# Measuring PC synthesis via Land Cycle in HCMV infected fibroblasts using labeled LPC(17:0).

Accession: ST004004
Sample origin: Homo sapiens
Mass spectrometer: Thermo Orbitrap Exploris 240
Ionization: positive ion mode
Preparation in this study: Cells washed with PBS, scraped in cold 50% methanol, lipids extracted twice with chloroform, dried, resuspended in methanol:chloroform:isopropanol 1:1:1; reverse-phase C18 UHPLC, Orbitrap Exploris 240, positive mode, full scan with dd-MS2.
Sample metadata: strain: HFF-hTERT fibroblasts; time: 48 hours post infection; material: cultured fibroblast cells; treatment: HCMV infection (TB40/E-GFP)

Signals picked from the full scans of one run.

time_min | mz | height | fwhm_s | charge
1.52 | 745.758 | 6.4e4 | 6 | -
1.52 | 1271.380 | 5.9e4 | 11 | -
1.52 | 1268.421 | 5.7e4 | 11 | -
1.52 | 1333.090 | 5.2e4 | 4 | -
1.53 | 1016.274 | 1.6e5 | 17 | -
1.53 | 256.821 | 1.6e5 | 25 | -
1.53 | 768.538 | 1.5e5 | 18 | -
1.53 | 1273.377 | 9.8e4 | 7 | -
1.53 | 1364.026 | 8.4e4 | 11 | -
1.53 | 1425.979 | 5.2e4 | 10 | -
1.53 | 1292.165 | 5.2e4 | 7 | -
1.54 | 842.398 | 1.9e5 | 15 | -
1.54 | 1289.205 | 8.0e4 | 11 | -
1.54 | 1485.934 | 7.2e4 | 12 | -
1.54 | 1483.937 | 6.4e4 | 9 | -
1.54 | 776.492 | 5.4e4 | 7 | -
1.55 | 1421.981 | 5.2e4 | 8 | -
1.56 | 432.280 | 2.4e5 | 18 | 1
1.56 | 388.254 | 2.3e5 | 18 | -
1.56 | 544.333 | 5.5e4 | 15 | -
1.56 | 804.502 | 5.3e4 | 15 | -
1.56 | 314.779 | 5.2e4 | 12 | -
1.57 | 344.228 | 2.0e5 | 16 | -
1.57 | 1295.196 | 1.8e5 | 11 | -
1.57 | 722.487 | 1.5e5 | 17 | -
1.57 | 283.175 | 1.4e5 | 16 | -
1.57 | 773.568 | 6.1e4 | 22 | -
1.57 | 1297.120 | 6.1e4 | 12 | -
1.57 | 355.063 | 5.4e4 | 18 | -
1.57 | 632.385 | 5.3e4 | 7 | -
1.58 | 327.201 | 1.0e5 | 20 | -
1.58 | 1136.185 | 8.6e4 | 15 | -
1.58 | 521.336 | 6.8e4 | 19 | -
1.58 | 646.401 | 6.7e4 | 11 | -
1.59 | 513.136 | 1.4e5 | 23 | -
1.59 | 1368.020 | 8.4e4 | 14 | -
1.59 | 514.322 | 6.9e4 | 16 | -
1.59 | 1481.941 | 6.2e4 | 12 | -
1.59 | 277.068 | 6.0e4 | 16 | -
1.60 | 800.505 | 6.0e4 | 13 | -
1.60 | 226.951 | 5.4e4 | 18 | -
1.61 | 811.458 | 6.1e4 | 11 | -
1.61 | 215.125 | 6.0e4 | 14 | -
1.61 | 217.104 | 5.3e4 | 11 | -
1.62 | 520.333 | 2.4e5 | 20 | -
1.62 | 257.100 | 1.8e5 | 20 | -
1.62 | 652.411 | 7.5e4 | 21 | -
1.62 | 810.533 | 5.7e4 | 4 | -
1.64 | 239.089 | 1.4e5 | 16 | -
1.64 | 470.114 | 1.4e5 | 21 | -
1.64 | 420.129 | 1.2e5 | 14 | -
1.64 | 225.073 | 9.9e4 | 23 | -
1.64 | 211.113 | 7.1e4 | 14 | -
1.65 | 425.084 | 2.1e5 | 24 | -
1.65 | 276.986 | 1.8e5 | 30 | -
1.65 | 357.283 | 1.8e5 | 20 | -
1.65 | 273.167 | 1.7e5 | 10 | -
1.65 | 281.100 | 1.4e5 | 15 | -
1.65 | 464.155 | 1.3e5 | 27 | -
1.65 | 386.290 | 1.1e5 | 14 | -
1.65 | 253.105 | 1.0e5 | 19 | -
1.65 | 223.094 | 1.0e5 | 9 | -
1.65 | 216.923 | 8.8e4 | 16 | -
1.65 | 265.105 | 8.2e4 | 18 | -
1.65 | 269.100 | 8.0e4 | 15 | -
1.65 | 335.106 | 7.9e4 | 20 | -
1.65 | 297.131 | 7.6e4 | 15 | -
1.65 | 241.068 | 7.6e4 | 20 | -
1.65 | 215.070 | 6.3e4 | 14 | -
1.65 | 251.089 | 6.3e4 | 17 | -
1.65 | 233.078 | 5.7e4 | 7 | -
1.65 | 307.014 | 5.7e4 | 21 | -
1.67 | 447.128 | 1.5e5 | 28 | -
1.67 | 281.048 | 1.3e5 | 16 | -
1.67 | 456.977 | 7.9e4 | 16 | -
1.67 | 321.095 | 7.1e4 | 9 | -
1.67 | 285.131 | 5.8e4 | 11 | -
1.70 | 283.115 | 1.4e5 | 21 | -
1.70 | 243.120 | 9.2e4 | 16 | -
1.70 | 248.955 | 8.9e4 | 21 | -
1.70 | 373.041 | 8.1e4 | 18 | -
1.70 | 396.920 | 7.5e4 | 20 | -
1.70 | 253.068 | 5.6e4 | 16 | -
1.70 | 612.039 | 5.2e4 | 14 | -
1.71 | 210.110 | 5.8e5 | 20 | -
1.71 | 305.017 | 5.2e5 | 26 | -
1.71 | 469.110 | 4.4e5 | 23 | -
1.71 | 612.169 | 3.5e5 | 16 | -
1.71 | 656.197 | 3.2e5 | 16 | -
1.71 | 431.095 | 2.1e5 | 23 | 1
1.71 | 241.105 | 1.9e5 | 13 | -
1.71 | 331.209 | 1.7e5 | 11 | -
1.71 | 225.110 | 1.6e5 | 14 | -
1.71 | 267.033 | 1.4e5 | 17 | -
1.71 | 238.141 | 1.2e5 | 20 | -
1.71 | 359.026 | 1.0e5 | 21 | -
1.71 | 211.094 | 1.0e5 | 14 | -
1.71 | 662.156 | 8.8e4 | 17 | -
1.71 | 306.017 | 7.9e4 | 18 | -
1.71 | 229.141 | 7.9e4 | 9 | -
